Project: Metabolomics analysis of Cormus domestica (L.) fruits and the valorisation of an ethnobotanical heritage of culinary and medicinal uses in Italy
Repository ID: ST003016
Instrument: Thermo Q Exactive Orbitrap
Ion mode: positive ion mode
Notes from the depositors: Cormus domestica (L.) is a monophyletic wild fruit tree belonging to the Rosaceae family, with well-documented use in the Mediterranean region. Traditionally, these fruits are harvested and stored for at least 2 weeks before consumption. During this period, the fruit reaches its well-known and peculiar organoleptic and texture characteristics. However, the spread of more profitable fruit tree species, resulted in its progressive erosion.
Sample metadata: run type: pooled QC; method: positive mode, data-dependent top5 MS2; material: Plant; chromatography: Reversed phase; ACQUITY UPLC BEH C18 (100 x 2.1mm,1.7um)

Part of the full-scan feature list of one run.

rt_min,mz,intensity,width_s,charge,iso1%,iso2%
3.63,133.0646,3.7e6,4,-,-,-
3.63,335.1099,3.1e6,4,1,15,-
3.63,130.9649,7.4e5,6,-,-,-
3.64,155.0701,4.3e6,5,1,9,-
3.64,127.0752,4.1e6,7,1,7,-
3.64,190.1072,3.8e6,3,-,-,-
3.64,137.0596,2.2e6,5,-,-,-
3.64,218.1385,2.2e6,5,-,-,-
3.64,427.1572,1.6e6,5,-,-,-
3.64,383.1309,7.3e5,4,-,-,-
3.65,446.1780,1.3e6,5,1,28,-
3.67,416.2124,3.0e6,4,1,17,-
3.67,287.0548,1.6e6,5,-,-,-
3.67,467.1181,5.4e5,4,-,-,-
3.68,357.2858,6.0e6,5,1,19,-
3.68,489.1000,3.1e6,5,1,24,-
3.68,145.0858,2.6e6,4,-,-,-
3.68,309.0943,2.3e6,4,-,-,-
3.68,227.1249,1.5e6,5,-,-,-
3.68,239.0887,1.2e6,9,-,-,-
3.68,361.1103,1.1e6,4,-,-,-
3.68,379.2677,1.0e6,4,-,-,-
3.68,107.0490,8.7e5,6,-,-,-
3.68,274.1647,8.1e5,4,-,-,-
3.68,162.9585,7.8e5,187,-,-,-
3.68,609.1600,6.0e5,4,-,-,-
3.68,304.1387,5.4e5,5,-,-,-
3.70,365.0840,3.2e6,11,1,18,-
3.70,167.0676,3.1e6,4,-,-,-
3.70,231.1701,2.0e6,4,-,-,-
3.70,251.0888,1.7e6,5,-,-,-
3.70,331.1022,8.2e5,4,-,-,-
3.71,265.1521,3.0e6,7,1,16,-
3.71,281.1470,2.4e6,4,-,-,-
3.71,259.1650,1.8e6,4,-,-,-
3.71,283.1627,1.0e6,7,-,-,-
3.72,243.1702,6.0e6,6,1,14,-
3.72,297.1783,3.3e6,7,1,12,-
3.72,171.0652,1.4e6,6,-,-,-
3.72,130.9649,8.3e5,4,-,-,-
3.72,379.0997,7.9e5,3,-,-,-
3.72,193.0466,6.0e5,4,-,-,-
3.72,288.2280,5.4e5,5,-,-,-
3.74,365.1204,1.2e6,4,-,-,-
3.74,347.1310,9.5e5,3,-,-,-
3.74,163.0752,6.7e5,6,-,-,-
3.74,269.0994,5.8e5,4,-,-,-
3.75,259.1151,5.1e6,3,1,11,-
3.75,323.0735,1.4e6,4,-,-,-
3.75,254.1596,1.2e6,3,-,-,-
3.75,346.1492,1.1e6,8,-,-,-
3.75,529.1526,7.4e5,3,-,-,-
3.75,317.2545,7.3e5,4,-,-,-
3.76,294.1787,4.9e6,4,1,12,-
3.76,272.1967,2.8e6,4,-,-,-
3.76,123.0439,2.0e6,10,-,-,-
3.76,353.1204,2.0e6,4,-,-,-
3.76,233.0782,9.8e5,4,-,-,-
3.76,256.1541,8.0e5,3,-,-,-
3.76,348.1650,6.9e5,3,-,-,-
3.78,303.1412,3.9e6,4,-,-,-
3.78,181.0494,2.7e6,5,-,-,-
3.78,143.0337,2.4e6,22,-,-,-
3.78,387.1621,1.4e6,4,-,-,-
3.78,309.1306,7.6e5,5,-,-,-
3.78,375.0684,6.7e5,4,-,-,-
3.79,579.1493,3.6e6,4,1,32,-
3.79,206.1537,1.0e6,4,-,-,-
3.79,234.1850,7.0e5,3,-,-,-
3.79,601.1312,6.4e5,3,-,-,-
3.80,141.0884,4.6e6,4,-,-,-
3.80,83.0854,3.9e6,4,-,-,-
3.80,313.1619,2.0e6,7,-,-,-
3.80,183.0652,1.8e6,4,-,-,-
3.80,101.0960,1.0e6,4,-,-,-
3.80,308.1579,8.8e5,3,-,-,-
3.80,197.1143,7.9e5,4,-,-,-
3.80,311.1463,7.3e5,11,-,-,-
3.80,248.1854,5.8e5,10,-,-,-
3.80,179.0337,5.5e5,4,-,-,-
3.82,435.1833,1.5e6,4,-,-,-
3.82,443.1519,1.2e6,4,-,-,-
3.82,269.1357,1.1e6,11,-,-,-
3.82,531.1681,8.1e5,4,-,-,-
3.82,463.1571,6.8e5,3,-,-,-
3.82,367.0788,6.5e5,4,-,-,-
3.83,225.0729,1.8e6,5,-,-,-
3.83,248.1490,1.0e6,5,-,-,-
3.83,156.0806,9.5e5,27,-,-,-
3.83,144.1017,6.9e5,5,-,-,-
3.83,203.0911,6.6e5,5,-,-,-
3.85,195.0624,2.0e6,3,-,-,-
3.85,155.0701,1.7e6,4,-,-,-
3.85,173.0810,1.4e6,4,-,-,-
3.85,229.1406,1.1e6,6,-,-,-
3.85,238.0708,1.0e6,3,-,-,-
3.85,199.0573,7.7e5,5,-,-,-
3.85,130.9650,7.7e5,11,-,-,-
3.85,269.0993,7.6e5,4,-,-,-
3.85,305.0653,7.5e5,4,-,-,-
3.85,174.0286,5.8e5,176,-,-,-
3.86,157.0859,5.3e6,4,-,-,-
3.86,115.0752,3.9e6,5,-,-,-
3.86,317.1355,1.9e6,4,-,-,-
3.86,97.0647,1.6e6,5,-,-,-
3.86,571.1629,1.6e6,3,-,-,-
3.86,271.1150,1.2e6,4,-,-,-
3.86,469.1313,1.2e6,3,-,-,-
3.86,213.0521,1.1e6,3,-,-,-
3.86,123.0439,9.4e5,23,-,-,-
3.86,361.1467,8.7e5,5,-,-,-
3.86,192.1228,8.4e5,3,-,-,-
3.86,100.0472,6.4e5,5,-,-,-
3.87,367.0996,5.3e6,4,1,16,-
3.87,362.1441,3.7e6,4,1,16,-
3.87,323.1099,3.0e6,6,1,15,-
3.87,127.0752,2.5e6,10,-,-,-
3.87,209.1534,1.4e6,4,-,-,-
3.87,217.0970,9.1e5,3,-,-,-
3.87,359.1673,6.8e5,4,-,-,-
3.87,373.1830,5.9e5,7,-,-,-
3.89,391.0996,5.6e6,4,1,22,-
3.89,281.1358,2.8e6,7,1,15,-
3.89,168.0654,1.5e6,3,-,-,-
3.89,185.1173,1.4e6,7,-,-,-
3.89,206.1385,1.3e6,4,-,-,-
3.89,99.0803,1.3e6,27,-,-,-
3.89,234.1698,1.2e6,4,-,-,-
3.89,203.1275,1.1e6,7,-,-,-
3.89,189.1119,9.0e5,5,-,-,-
3.89,169.0465,8.0e5,8,-,-,-
3.89,241.1433,5.5e5,3,-,-,-
3.90,235.0938,5.0e6,4,-,-,-
3.90,225.1094,4.2e6,6,1,10,-
3.90,258.1699,4.2e6,4,-,-,-
3.90,213.1121,3.5e6,4,-,-,-
3.90,230.1385,5.5e5,6,-,-,-
3.91,250.1800,5.6e6,3,1,17,-
3.91,265.1044,1.4e6,11,-,-,-
3.91,149.0232,1.3e6,6,-,-,-
3.91,299.1464,1.0e6,4,-,-,-
3.91,257.0992,9.9e5,5,-,-,-
3.91,207.0625,7.3e5,3,-,-,-
3.93,173.0286,5.7e6,201,-,-,-
3.93,227.1276,4.5e6,3,-,-,-
3.93,290.1961,4.3e6,3,-,-,-
3.93,253.1044,1.4e6,5,-,-,-
3.93,260.1491,8.5e5,10,-,-,-
3.93,160.0731,8.1e5,4,-,-,-
3.93,276.1804,7.1e5,4,-,-,-
3.93,301.1257,6.3e5,7,-,-,-
3.94,295.1151,1.6e6,5,-,-,-
3.94,304.2117,1.3e6,7,-,-,-
3.94,288.1804,1.2e6,9,-,-,-
3.95,135.0439,2.3e6,4,-,-,-
3.95,281.1471,2.0e6,4,-,-,-
3.95,125.0596,1.6e6,6,-,-,-
3.95,439.0545,1.5e6,4,-,-,-
3.95,318.1910,1.4e6,4,-,-,-
3.95,290.1597,1.2e6,4,-,-,-
3.95,285.1307,9.4e5,7,-,-,-
3.95,201.1595,9.0e5,3,-,-,-
3.95,370.1124,8.9e5,3,-,-,-
3.95,454.0186,8.2e5,3,-,-,-
3.95,393.0580,8.1e5,3,-,-,-
3.95,259.1651,7.7e5,3,-,-,-
3.95,239.1249,7.5e5,3,-,-,-
3.95,267.0838,6.4e5,5,-,-,-
3.95,463.0209,6.3e5,3,-,-,-
3.95,455.0265,6.2e5,3,-,-,-
3.95,237.0732,5.3e5,7,-,-,-
3.97,196.0942,6.8e6,3,-,-,-
3.97,353.0864,3.3e6,4,-,-,-
3.97,387.1622,2.6e6,4,-,-,-
3.97,181.0494,2.2e6,4,-,-,-
3.97,362.1805,2.2e6,3,-,-,-
3.97,375.0684,2.1e6,4,-,-,-
3.97,174.1123,1.9e6,4,-,-,-
3.97,156.1018,1.8e6,4,-,-,-
3.97,333.1153,1.2e6,5,-,-,-
3.97,357.1516,1.0e6,3,-,-,-
3.97,188.1279,9.4e5,4,-,-,-
3.97,241.1043,8.8e5,7,-,-,-
3.97,128.1068,7.5e5,3,-,-,-
3.97,146.1538,6.7e5,5,-,-,-
3.97,371.0981,6.6e5,4,-,-,-
3.97,385.1128,5.8e5,3,-,-,-
3.98,239.0887,2.3e6,4,-,-,-
3.98,365.0632,1.3e6,3,-,-,-
3.98,234.1334,7.5e5,3,-,-,-
3.98,213.0758,7.3e5,3,-,-,-
3.98,289.0705,5.8e5,3,-,-,-
3.99,305.1569,4.9e6,4,-,-,-
3.99,369.1153,3.6e6,3,-,-,-
3.99,347.1334,3.0e6,3,-,-,-
3.99,300.2015,2.7e6,4,-,-,-
3.99,165.0545,2.7e6,3,-,-,-
3.99,179.0701,2.5e6,5,-,-,-
3.99,147.0439,2.4e6,4,-,-,-
3.99,124.0756,1.9e6,4,-,-,-
3.99,283.1750,1.7e6,4,-,-,-
4.01,319.1362,1.9e6,6,-,-,-
4.01,281.0994,1.6e6,4,-,-,-
4.01,248.5598,1.1e6,3,-,-,-
4.01,314.1807,1.0e6,6,-,-,-
4.01,328.2328,1.0e6,4,-,-,-
4.01,496.1212,9.0e5,3,-,-,-
4.01,433.1679,5.8e5,6,-,-,-
4.02,290.1960,6.0e6,3,-,-,-
4.02,262.1648,2.3e6,9,-,-,-
4.02,245.1381,1.8e6,3,-,-,-
4.02,199.0573,8.1e5,4,-,-,-
4.04,450.1966,6.7e6,3,1,21,-
4.04,365.1204,2.6e6,3,-,-,-
4.04,163.0752,1.2e6,4,-,-,-
4.04,471.1261,7.4e5,3,-,-,-
4.04,360.1649,7.2e5,3,-,-,-
4.04,371.1673,7.2e5,6,-,-,-
4.05,395.1309,3.7e6,3,-,-,-
4.05,195.0987,1.8e6,6,-,-,-
4.05,273.1670,9.1e5,4,-,-,-
4.05,328.1600,5.5e5,14,-,-,-
4.06,453.1000,1.3e6,4,-,-,-
4.06,271.1513,1.2e6,4,-,-,-
4.06,357.1177,7.6e5,4,-,-,-
4.06,448.1446,6.9e5,3,-,-,-
4.06,130.9649,6.9e5,5,-,-,-
4.06,279.0837,6.3e5,4,-,-,-
4.06,218.1385,6.0e5,4,-,-,-
4.08,409.1101,4.5e6,4,-,-,-
4.08,307.0923,3.5e6,3,1,15,-
4.08,225.0755,2.8e6,4,-,-,-
4.08,207.0652,1.7e6,4,-,-,-
4.08,343.1361,1.4e6,4,-,-,-
4.08,404.1548,1.3e6,3,-,-,-
4.08,329.0742,1.2e6,3,-,-,-
4.08,131.0701,1.2e6,6,-,-,-
4.08,177.1119,1.1e6,3,-,-,-
4.08,547.1442,9.1e5,3,-,-,-
4.08,729.1634,9.1e5,3,-,-,-
4.08,707.1815,6.5e5,3,-,-,-
4.09,158.0962,3.4e6,4,-,-,-
4.09,281.1357,3.3e6,3,-,-,-
4.09,309.1306,1.8e6,11,-,-,-
4.09,304.2117,1.7e6,3,-,-,-
4.09,229.1406,1.3e6,4,-,-,-
4.09,237.1094,1.2e6,4,-,-,-
4.09,241.1432,1.0e6,3,-,-,-
4.09,332.2065,9.2e5,6,-,-,-
4.09,260.1855,8.6e5,4,-,-,-
4.09,253.0945,8.1e5,3,-,-,-
4.10,336.2378,1.3e6,4,-,-,-
4.10,519.2044,8.3e5,3,-,-,-
4.12,313.1619,6.2e6,5,1,16,-
4.12,324.1051,1.8e6,3,-,-,-
4.12,501.1574,1.7e6,3,-,-,-
4.12,327.1411,1.1e6,5,-,-,-
4.12,182.1148,1.1e6,3,-,-,-
4.12,302.1231,1.1e6,6,-,-,-
4.12,317.1569,7.7e5,7,-,-,-
4.12,160.1330,6.6e5,3,-,-,-
4.12,117.0908,5.9e5,5,-,-,-
4.13,391.1571,2.9e6,3,-,-,-
4.13,381.1152,2.4e6,3,-,-,-
4.13,329.1568,2.3e6,6,-,-,-
4.13,386.2016,1.3e6,3,-,-,-
4.13,376.1598,1.2e6,3,-,-,-
4.13,285.1307,1.1e6,6,-,-,-
4.13,291.1801,1.0e6,7,-,-,-
4.13,320.2066,6.4e5,11,-,-,-
4.14,288.1803,1.7e6,4,-,-,-
4.14,171.0987,1.1e6,17,-,-,-
4.14,867.2124,7.0e5,3,-,-,-
4.16,307.0787,4.2e6,4,-,-,-
4.16,317.1205,3.4e6,4,-,-,-
4.16,265.1044,2.8e6,4,-,-,-
4.16,341.1569,1.9e6,3,-,-,-
4.16,312.1651,1.5e6,3,-,-,-
4.16,260.1491,1.1e6,4,-,-,-
4.16,147.0439,8.0e5,6,-,-,-
4.17,214.1435,4.4e6,4,-,-,-
4.17,123.0803,3.3e6,6,-,-,-
4.17,186.1123,2.6e6,3,-,-,-
4.17,289.0705,2.0e6,4,-,-,-
4.17,393.2469,1.2e6,3,-,-,-
4.17,213.1104,8.1e5,7,-,-,-
4.18,290.1960,4.8e6,3,-,-,-
4.18,307.0922,3.0e6,4,-,-,-
4.18,262.1647,2.3e6,3,-,-,-
4.18,262.2011,2.2e6,3,-,-,-
4.18,295.1151,2.0e6,4,-,-,-
4.18,329.0742,1.1e6,4,-,-,-
4.18,290.1596,7.7e5,3,-,-,-
4.20,188.1279,4.9e6,4,-,-,-
4.20,125.0959,3.9e6,4,-,-,-
4.20,395.0946,2.0e6,3,-,-,-
4.20,390.1391,1.3e6,3,-,-,-
4.20,304.1752,8.1e5,4,-,-,-
4.20,367.1959,7.4e5,3,-,-,-
4.21,195.0651,6.6e6,4,1,12,-
4.21,185.1144,6.0e6,4,1,8,-
4.21,339.2752,2.2e6,3,-,-,-
4.21,385.2806,1.9e6,3,-,-,-
4.21,225.1092,1.8e6,4,-,-,-
4.21,269.0654,1.4e6,4,-,-,-
4.21,281.0994,1.1e6,5,-,-,-
4.21,181.0494,1.1e6,5,-,-,-
4.21,145.1221,6.3e5,8,-,-,-
4.21,220.1541,5.6e5,3,-,-,-
4.23,293.0993,4.7e6,4,-,-,-
4.23,234.1697,2.2e6,3,-,-,-
4.23,288.1439,1.9e6,4,-,-,-
4.23,273.1306,1.5e6,4,-,-,-
4.23,183.0624,1.2e6,4,-,-,-
4.23,289.0317,1.2e6,4,-,-,-
4.23,189.1119,9.6e5,3,-,-,-
4.23,267.0497,8.4e5,3,-,-,-
4.23,271.1513,7.3e5,6,-,-,-
4.23,159.1014,7.1e5,5,-,-,-
4.23,284.0763,7.0e5,3,-,-,-
4.24,397.1465,2.1e6,3,-,-,-
4.24,218.1748,2.0e6,3,-,-,-
4.24,387.1621,1.0e6,5,-,-,-
4.25,187.1327,6.7e6,4,1,10,-
4.25,313.0680,3.9e6,3,-,-,-
4.25,297.1307,1.9e6,5,-,-,-
4.25,139.0387,1.5e6,4,-,-,-
4.25,207.0625,1.5e6,3,-,-,-
4.25,205.1432,1.5e6,4,-,-,-
4.25,311.0524,1.1e6,3,-,-,-
4.25,177.0544,9.0e5,7,-,-,-
4.25,157.1221,8.2e5,8,-,-,-
4.27,313.1391,4.8e6,3,-,-,-
4.27,306.1909,2.7e6,4,-,-,-
4.27,278.1596,1.7e6,4,-,-,-
4.27,371.1672,1.5e6,5,-,-,-
4.27,149.1170,9.5e5,5,-,-,-
4.27,299.1463,8.4e5,4,-,-,-
4.28,283.1150,5.5e6,4,-,-,-
4.28,123.0439,4.1e6,4,-,-,-
4.28,360.1648,3.6e6,4,-,-,-
4.28,317.1204,2.6e6,3,-,-,-
4.28,312.1650,1.4e6,3,-,-,-
4.28,130.9650,7.7e5,14,-,-,-
4.29,366.2360,2.6e6,3,-,-,-
4.29,143.0337,2.0e6,12,-,-,-
4.29,163.0751,1.7e6,4,-,-,-
4.29,367.1360,7.1e5,3,-,-,-
4.29,371.0980,5.7e5,5,-,-,-
4.31,271.0598,3.6e6,4,-,-,-
4.31,253.1406,2.2e6,3,-,-,-
4.31,451.1230,2.0e6,4,-,-,-
4.31,239.1249,1.6e6,3,-,-,-
4.31,297.1670,1.2e6,3,-,-,-
4.31,243.0649,1.2e6,3,-,-,-
4.32,171.1015,6.3e6,3,-,-,-
4.32,216.1592,5.8e6,3,-,-,-
4.32,125.0959,4.4e6,3,-,-,-
4.32,225.1093,4.1e6,3,-,-,-
4.32,188.1279,3.3e6,3,-,-,-
4.32,155.0701,1.6e6,5,-,-,-
4.32,235.0937,1.4e6,3,-,-,-
4.32,185.1173,1.3e6,5,-,-,-
4.32,258.1697,1.1e6,3,-,-,-
4.32,248.1854,8.6e5,3,-,-,-
4.32,230.1384,8.3e5,4,-,-,-
4.32,380.2154,5.6e5,3,-,-,-
4.33,199.0937,2.3e6,3,-,-,-
4.33,297.1307,1.9e6,12,-,-,-
4.33,403.1571,1.5e6,6,-,-,-
4.33,219.0625,1.4e6,3,-,-,-
4.33,197.0805,1.0e6,4,-,-,-
4.33,237.0731,7.0e5,8,-,-,-
4.33,229.1043,6.5e5,4,-,-,-
4.33,172.0324,6.3e5,186,-,-,-
4.33,369.1516,5.5e5,7,-,-,-
4.35,265.1044,2.6e6,5,-,-,-
4.35,309.1306,2.2e6,7,1,16,-
4.35,277.1521,2.0e6,3,-,-,-
4.35,255.1700,1.5e6,3,-,-,-
4.35,260.1491,1.3e6,5,-,-,-
4.35,377.1415,1.2e6,7,-,-,-
4.35,288.1803,1.2e6,4,-,-,-
4.35,332.2065,1.1e6,5,-,-,-
4.35,299.0889,7.4e5,11,-,-,-
4.36,389.1778,6.6e6,7,1,18,-
4.36,187.1327,5.7e6,3,1,12,-
4.36,349.1831,4.9e6,3,-,-,-
4.36,271.1150,4.8e6,3,1,12,-
4.36,344.2277,4.8e6,4,-,-,-
4.36,318.1910,4.4e6,4,1,15,-
4.36,185.0808,1.4e6,4,-,-,-
4.36,327.2011,1.4e6,4,-,-,-
4.36,273.1325,1.4e6,5,-,-,-
4.36,351.1411,1.4e6,3,-,-,-
4.36,311.0888,8.5e5,7,-,-,-
4.36,150.1275,5.5e5,28,-,-,-
4.38,331.1021,5.1e6,4,-,-,-
4.38,290.1597,3.5e6,4,-,-,-
4.38,281.1358,3.3e6,4,-,-,-
